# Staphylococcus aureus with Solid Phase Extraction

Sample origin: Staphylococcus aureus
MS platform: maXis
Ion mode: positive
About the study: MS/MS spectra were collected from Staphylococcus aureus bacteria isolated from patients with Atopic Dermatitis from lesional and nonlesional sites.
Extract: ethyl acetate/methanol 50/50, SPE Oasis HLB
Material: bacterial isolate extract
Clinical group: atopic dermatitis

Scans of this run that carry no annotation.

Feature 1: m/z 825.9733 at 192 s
825.971 999
581.920 192
256.867 178
465.021 170
263.897 161
321.941 161
212.146 156
220.998 153
490.800 148
695.961 148
337.892 145
708.018 137
377.904 134
519.227 134
823.458 126
138.056 120
437.119 120
465.926 120

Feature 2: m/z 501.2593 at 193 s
230.113 999
231.111 108
213.089 94
365.214 87
337.223 84
240.169 76
183.150 72
252.131 61
256.147 52
233.125 50
387.182 48
266.126 47
207.093 46
412.231 45
217.138 42
436.795 41
267.105 40
301.196 40

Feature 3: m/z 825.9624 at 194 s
825.957 999
822.456 237
335.898 231
349.175 218
272.147 204
693.971 204
824.016 198
568.250 191
590.539 175
154.931 171
440.275 171
608.304 168
608.347 165
651.319 162
695.966 155
479.152 152
551.278 148
823.445 148

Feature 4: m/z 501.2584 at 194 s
230.112 999
231.115 109
201.119 100
133.061 72
326.208 71
215.136 59
337.227 57
173.128 55
213.076 55
362.162 53
183.145 50
213.089 47
229.997 45
125.071 43
86.027 40
229.154 39
399.214 38
301.190 37

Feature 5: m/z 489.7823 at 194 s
229.153 999
326.206 899
173.126 548
340.158 530
453.235 459
327.216 311
312.173 257
226.113 206
425.247 184
198.109 171
243.089 158
99.089 148
244.143 138
199.110 135
429.987 125
296.178 122
325.841 122
236.076 117

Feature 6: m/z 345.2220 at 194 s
229.153 999
251.148 604
223.159 147
211.137 134
280.166 90
86.089 86
183.143 82
229.109 72
307.161 70
249.097 65
252.141 64
224.163 60
252.167 60
253.159 60
303.047 56
230.155 54
235.117 54
327.151 54

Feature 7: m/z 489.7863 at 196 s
326.207 999
229.153 746
327.210 562
173.129 301
453.241 253
340.158 240
384.198 194
228.135 182
198.108 155
278.127 148
338.181 146
243.086 142
226.118 140
204.095 127
230.074 123
454.251 117
328.200 115
356.194 115

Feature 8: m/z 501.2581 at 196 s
230.110 999
261.117 188
201.125 186
215.140 124
184.153 95
190.035 77
119.079 75
216.131 75
226.116 72
226.081 70
183.144 68
198.124 68
255.134 68
249.064 67
316.184 67
348.197 67
173.119 64
340.156 64

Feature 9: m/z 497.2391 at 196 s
116.069 999
117.073 329
136.070 242
376.185 226
230.074 184
201.118 161
185.055 157
195.023 137
231.123 134
248.142 124
276.097 120
351.087 118
342.119 114
363.172 114
358.151 112
326.137 108
166.086 103
230.054 101

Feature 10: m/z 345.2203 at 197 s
229.152 999
251.149 498
110.065 162
230.153 161
223.153 109
252.149 82
116.068 74
327.094 63
132.101 62
284.977 61
296.229 58
157.062 56
86.098 52
202.982 49
117.071 44
233.136 43
331.156 41
330.182 36

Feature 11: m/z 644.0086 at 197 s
644.009 999
428.209 437
586.733 281
642.316 269
227.100 248
371.224 248
263.138 210
361.172 210
250.077 201
337.146 201
555.271 193
229.916 180
609.370 176
434.771 172
641.415 168
386.149 160
312.959 151
625.357 151

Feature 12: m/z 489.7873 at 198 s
326.205 999
229.164 456
226.121 331
453.265 331
201.122 275
173.119 238
116.072 196
195.115 153
340.124 150
450.069 150
263.992 133
408.213 124
388.892 118
448.799 102
227.121 98
323.137 98
327.206 98
455.208 89

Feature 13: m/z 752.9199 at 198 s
653.360 999
215.135 494
453.254 277
340.157 245
226.120 224
391.241 185
216.140 183
638.360 155
638.328 150
540.269 146
538.310 139
654.372 135
308.202 105
298.173 104
202.107 98
341.168 97
173.130 94
217.145 94

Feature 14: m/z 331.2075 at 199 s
331.209 999
329.189 212
271.996 83
256.880 71
258.865 60
240.909 53

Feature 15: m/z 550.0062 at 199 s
230.109 999
339.240 252
470.192 196
249.014 193
337.224 193
166.091 177
247.930 172
226.152 164
235.144 158
454.953 150
95.008 148
320.911 145
259.074 140
359.246 134
372.215 134
115.952 132
523.966 129
365.214 126

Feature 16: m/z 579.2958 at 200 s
229.152 999
212.098 254
235.106 177
440.253 170
169.098 145
534.230 121
167.077 111
535.225 104
193.124 100
374.171 90
285.135 88
309.137 86
486.240 85
373.159 83
441.266 83
571.267 83
463.246 81
343.190 77

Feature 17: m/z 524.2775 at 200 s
199.143 999
171.143 881
425.203 787
245.118 552
425.713 522
243.157 232
352.201 232
480.259 225
453.953 209
449.211 206
244.978 202
312.194 196
231.094 193
388.988 193
245.090 173
294.126 163
384.214 160
415.173 150

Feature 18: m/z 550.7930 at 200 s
230.113 999
263.135 147
365.215 134
337.219 130
235.143 123
213.083 120
252.127 88
245.126 77
338.220 65
133.057 58
214.090 56
136.071 54
507.269 51
231.101 47
371.209 44
480.266 41
399.208 40
468.213 40

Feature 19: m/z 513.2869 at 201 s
245.109 999
246.118 200
171.145 197
199.143 142
342.182 117
472.294 95
227.100 75
212.140 61
455.265 60
209.086 55
359.212 52
217.129 50
373.161 43
172.154 42
414.707 39
504.754 36
247.122 36
120.081 34

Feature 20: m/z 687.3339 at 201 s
229.152 999
440.248 520
441.248 155
288.120 118
212.099 114
230.153 104
619.272 87
343.195 84
534.216 77
231.159 77
267.146 71
167.080 64
171.076 62
535.225 51
516.201 50
678.304 49
217.080 45
190.085 44

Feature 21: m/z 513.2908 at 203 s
245.110 999
246.115 297
455.256 281
344.179 190
427.250 185
472.281 161
280.093 158
227.093 147
284.888 131
342.184 129
303.112 126
357.150 121
359.228 115
438.245 115
195.116 110
428.163 110
200.154 107
304.173 102

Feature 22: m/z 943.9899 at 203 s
943.994 999
575.334 78
407.260 74
617.315 61
486.006 57
789.978 57
318.162 53
217.119 48
631.301 48
406.181 47
458.983 47
791.004 44
354.141 40
425.217 39
826.252 37
469.925 35
719.238 33
634.329 26

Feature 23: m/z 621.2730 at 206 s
621.272 999
287.945 154
477.984 154
393.974 137
329.960 129
414.974 125
269.940 123
246.922 122
476.000 112
331.947 109
332.941 103
539.990 103
292.930 98
252.934 97
289.957 94
186.955 92
245.924 90
333.953 79

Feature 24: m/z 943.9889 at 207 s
943.998 999
647.219 136
527.273 99
653.317 95
528.278 94
844.292 92
293.015 87
474.211 83
625.331 78
323.173 77
442.506 71
272.151 70
940.502 68
602.229 66
704.352 63
331.944 61
441.263 60
323.130 56

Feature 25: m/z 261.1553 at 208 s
261.159 999
170.955 191
86.091 181
120.081 175
233.138 158
242.907 122
188.123 105

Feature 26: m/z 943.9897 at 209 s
943.983 999
770.927 234
213.123 223
385.217 191
304.115 144
657.800 133
226.113 131
479.327 131
921.986 128
489.184 103
680.891 103
259.095 95
474.209 95
545.953 95
337.159 76
237.119 71
624.743 71
707.947 71

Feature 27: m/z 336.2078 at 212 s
132.100 999
120.081 776
171.144 767
199.140 740
86.095 502
195.112 357
296.193 309
213.115 196
279.114 196
197.133 184
126.052 164
315.201 158
279.176 152
197.107 143
174.133 128
278.918 125
294.165 119
314.166 101

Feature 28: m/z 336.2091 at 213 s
120.080 999
132.100 850
171.149 598
199.142 531
195.110 284
86.097 279
314.178 243
167.116 232
133.103 181
218.141 177
245.122 176
169.132 123
121.084 120
296.199 103
217.126 102
98.058 96
198.144 93
212.142 93

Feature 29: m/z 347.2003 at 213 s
171.146 999
199.141 447
200.099 115
197.129 110
221.133 110
235.103 92
172.130 87
200.147 80
334.174 73
247.131 71
245.132 68
221.108 66
325.982 66
336.175 61
144.155 59
287.028 56
101.052 28

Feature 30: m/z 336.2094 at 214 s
132.104 999
171.144 588
199.144 508
120.078 438
195.112 287
296.193 283
86.097 231
212.133 151
307.140 140
167.107 136
250.188 122
262.163 116
294.184 116
279.185 114
169.132 109
306.952 103
133.105 99
314.175 93

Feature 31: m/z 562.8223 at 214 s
344.178 999
171.148 297
455.262 284
227.100 264
345.182 204
342.175 187
245.122 167
199.106 159
199.146 147
427.268 145
217.130 136
167.118 126
229.114 116
358.198 99
218.133 93
118.082 88
473.235 77
244.161 61

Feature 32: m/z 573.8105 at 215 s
199.142 999
171.146 318
383.215 283
342.164 276
101.064 245
245.089 234
314.195 226
394.916 222
479.220 203
515.776 203
245.134 195
346.184 191
482.264 188
462.251 184
475.235 184
481.275 161
505.245 161
405.174 157

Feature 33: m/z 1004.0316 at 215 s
943.994 999
945.001 327
281.133 105
663.719 102
379.464 87
945.990 86
341.170 67
229.154 63
944.896 62
899.297 59
212.103 58
545.302 56
654.258 56
965.255 53
227.119 52
664.476 48
472.745 46
278.143 45

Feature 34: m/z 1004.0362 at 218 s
943.996 999
945.016 189
866.740 160
606.293 120
175.029 117
644.007 110
855.993 110
944.814 105
751.316 96
462.195 91
825.961 86
758.348 76
588.881 67
1000.545 65
1001.507 57
946.047 53

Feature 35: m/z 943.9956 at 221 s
943.992 999
235.098 103
195.104 91
342.001 82
746.268 76
737.286 73
279.082 70
643.868 67
431.274 65
229.929 63
513.996 60
279.103 56
678.375 56
941.463 54
164.924 51
264.128 51
244.128 50
464.859 50

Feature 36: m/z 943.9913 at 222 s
397.166 999
212.062 870
455.263 854
344.173 806
266.898 644
283.130 644
428.864 644
859.727 612
576.565 564
678.987 564
789.997 548
688.871 532
941.410 451
426.250 435
87.074 419
331.097 354
764.143 354
765.020 242

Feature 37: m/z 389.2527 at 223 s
389.251 999
370.998 109
377.124 102
348.282 93
284.910 82
387.200 51
305.891 32

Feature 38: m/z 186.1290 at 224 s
186.129 999
163.114 360
164.937 136
180.151 122
159.077 109
93.049 48

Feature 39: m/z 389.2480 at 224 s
389.246 999
113.133 166
167.032 130
328.153 106
274.103 104
115.964 101
339.225 92
248.950 89
255.088 70
347.125 68

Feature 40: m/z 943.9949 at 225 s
943.991 999
414.840 103
404.179 78
516.223 76
305.131 70
528.060 55
542.012 54
798.481 54
548.939 49
723.961 47
919.074 43
563.282 40
378.956 38
687.085 38
785.343 28

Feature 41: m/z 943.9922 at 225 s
943.997 999
247.126 125
440.241 97
297.159 79
213.097 73
941.812 68
598.885 67
882.756 58
173.080 56
258.139 56
240.928 42
904.007 42
495.197 41

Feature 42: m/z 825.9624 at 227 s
825.972 999
725.415 636
344.177 468
726.430 399
726.403 376
229.116 310
230.113 310
583.320 262
399.238 226
528.260 224
718.836 193
227.099 188
379.233 188
217.129 180
473.296 173
268.203 165
458.937 165
468.254 163

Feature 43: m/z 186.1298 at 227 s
163.116 999
181.125 309
186.128 267
145.109 262
102.950 119
169.087 101
163.182 60

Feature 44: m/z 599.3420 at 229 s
473.270 999
245.119 270
230.109 229
376.218 229
298.157 191
474.277 182
187.073 170
393.170 170
572.336 165
597.228 141
331.124 139
510.260 134
270.078 131
287.135 131
342.184 131
120.077 129
332.172 129
185.095 124

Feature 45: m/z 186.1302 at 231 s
163.112 999
186.132 480
84.958 280
160.971 242
127.097 230
164.113 230
99.119 204
155.973 146
181.124 92
158.119 85
99.851 42

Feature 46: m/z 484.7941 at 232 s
132.103 999
298.174 686
279.171 608
473.281 589
120.077 429
474.264 358
341.238 347
478.294 276
473.221 272
397.221 246
297.192 242
86.100 239
399.175 235
199.104 224
115.085 220
346.211 220
145.051 216
345.710 209

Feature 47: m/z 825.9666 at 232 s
825.966 999
247.892 271
228.922 185
571.290 153
422.677 138
264.883 133
256.130 129
564.767 126
699.057 115
245.901 110
355.920 108
821.977 104
378.183 101
523.964 101
268.891 95
341.178 95
581.931 92
695.949 92

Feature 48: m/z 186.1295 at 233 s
163.114 999
186.127 667
145.103 296
164.114 224
128.954 158
99.108 145
99.049 140
100.068 115
162.007 113
163.089 111
93.039 106
89.041 102
164.002 102
181.943 99
181.122 93
127.092 81

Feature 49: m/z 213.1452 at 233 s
213.145 999
194.013 137
195.121 119
173.916 117

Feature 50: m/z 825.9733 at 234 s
825.967 999
300.150 181
246.908 176
183.904 173
581.934 162
462.305 156
460.171 151
285.088 148
365.177 132
565.930 132
469.913 129
497.896 129
702.367 121
753.977 118
307.906 115
335.909 115
203.104 112
268.160 112

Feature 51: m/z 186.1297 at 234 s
163.116 999
186.132 545
145.105 282
181.013 259

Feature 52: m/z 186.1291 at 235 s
163.112 999
186.131 886
164.109 170
127.089 149
166.104 92
163.153 42

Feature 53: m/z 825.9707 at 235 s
825.968 999
693.937 270
263.895 205
207.080 202
172.112 152
543.313 152
459.171 140
297.136 132
434.832 127
789.975 122
358.116 117
296.225 115
471.249 115
147.077 107
582.924 102
337.912 95
155.071 90
581.885 87

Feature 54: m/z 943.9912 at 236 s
943.986 999
167.120 106
347.109 82
621.934 70
432.253 67
457.178 67
245.122 62
504.964 54
787.326 52
653.342 50
325.223 49
626.360 47
570.293 37
853.247 37
737.454 33
501.151 32
763.435 30
937.413 30

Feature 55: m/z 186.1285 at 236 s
186.128 999
163.114 846
89.045 228
146.110 194
162.970 180
167.144 160
158.006 143
181.124 126
145.093 122
97.050 99
99.061 48

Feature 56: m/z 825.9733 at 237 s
825.970 999
229.927 301
581.900 175
355.904 156
412.092 156
449.202 156
191.086 143
364.954 124
317.934 119
723.155 117
164.928 113
342.174 113
406.717 113
120.070 111
266.880 106
583.946 100
539.929 95
695.941 93

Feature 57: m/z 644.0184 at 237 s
644.009 999
174.129 291
270.152 266
228.117 240
230.111 240
580.335 232
257.045 223
543.783 219
293.122 210
559.038 180
499.771 171
235.056 150
384.182 146
540.271 146
397.193 129
556.320 129
605.083 120
624.716 94

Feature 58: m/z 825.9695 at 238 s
825.966 999
693.959 238
746.996 235
537.660 171
634.349 157
275.897 154
693.910 154
454.184 145
225.083 143
602.783 143
263.902 137
317.118 134
335.899 134
784.938 134
198.115 131
229.150 129
194.155 126
530.313 126

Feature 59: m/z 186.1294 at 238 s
163.111 999
164.119 348
127.096 171
186.128 150
181.129 147
164.202 58
85.063 49

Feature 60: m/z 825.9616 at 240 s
825.957 999
245.902 323
581.929 301
734.365 224
363.969 198
532.232 191
582.928 184
584.913 180
227.913 176
429.900 173
377.906 165
723.377 165
583.951 162
265.901 154
622.263 154
471.926 147
420.227 143
710.374 140

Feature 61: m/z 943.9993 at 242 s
435.225 999
876.833 821
595.329 761
829.449 716
766.008 686
284.195 656
555.206 552
322.867 522
431.026 522
669.140 522
509.311 492
547.094 492
589.098 477
533.288 462
653.400 432
939.122 432
694.873 418
731.407 388

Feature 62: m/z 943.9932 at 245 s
943.985 999
583.357 149
620.331 106
374.857 103
249.000 98
765.427 96
477.101 94
472.231 88
600.319 86
650.336 86
323.139 84
468.185 79
732.956 77
662.921 64
409.252 55
582.778 55
723.339 50
610.203 46

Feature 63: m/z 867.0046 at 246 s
473.276 999
474.278 321
572.342 129
245.125 106
377.222 73
200.142 71
279.163 68
376.220 54
638.354 54
475.278 53
217.132 45
342.182 40
195.108 37
294.170 32
409.234 32
263.139 30
198.139 27
391.231 25

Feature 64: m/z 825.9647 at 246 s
825.965 999
317.939 316
247.889 231
602.016 204
708.229 204
555.332 201
404.954 197
583.932 189
599.208 189
563.976 181
340.909 177
336.887 162
243.878 154
471.932 154
693.931 154
824.224 150
612.858 147
247.857 143

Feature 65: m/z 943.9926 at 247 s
943.993 999
245.100 132
431.161 130
222.883 121
368.178 116
405.130 116
348.186 108
365.208 108
233.137 105
615.372 105
857.940 97
520.260 94
426.219 88
453.236 88
496.267 86
268.209 81
344.139 81
455.209 77

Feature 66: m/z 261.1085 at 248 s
220.959 999
164.925 533

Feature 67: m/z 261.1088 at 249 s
261.111 999
243.392 39

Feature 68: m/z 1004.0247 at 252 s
943.997 999
944.990 330
340.145 190
230.147 149
450.876 140
364.941 129
475.230 123
588.693 123
804.077 123
824.730 114
460.673 105
433.177 102
523.285 99
456.158 91
640.763 91
612.837 82
84.878 79
228.198 76

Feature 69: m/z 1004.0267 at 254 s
943.998 999
944.982 362
668.209 155
943.934 152
277.182 126
943.901 126
945.036 126
576.772 107
829.199 105
654.254 97
947.554 97
263.144 89
645.024 89
83.007 81
615.906 81
945.960 79
433.928 73
821.713 63

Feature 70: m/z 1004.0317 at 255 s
943.994 999
944.988 329
936.366 118
243.070 90
947.007 90
601.196 88
679.659 83
836.702 81
606.104 78
607.057 69
155.065 58
939.727 58
1002.347 58
711.211 57
908.680 53
946.019 46
467.010 41
780.862 39

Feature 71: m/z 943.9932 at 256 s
943.995 999
98.056 145
156.073 111
505.226 97
902.931 87
301.021 83
647.476 83
833.990 79
655.252 75
265.032 69
341.172 69
507.258 67
677.989 65
830.928 59
312.098 54
398.208 54
535.296 40

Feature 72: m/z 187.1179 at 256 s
187.121 999
163.101 219
163.945 204
181.960 52

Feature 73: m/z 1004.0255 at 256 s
943.997 999
944.997 246
870.858 211
818.905 172
253.878 165
944.943 165
473.268 152
960.862 152
513.730 143
958.935 136
844.001 123
156.065 114
943.878 114
279.018 110
453.962 110
724.288 97
516.131 94
472.187 91

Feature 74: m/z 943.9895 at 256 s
943.984 999
358.206 75
737.010 70
342.911 66
789.971 66
558.389 64
86.097 62
490.825 62
666.303 59
606.998 49
667.256 49
845.265 48
940.871 46
173.216 40
626.360 40
884.145 40
340.167 33
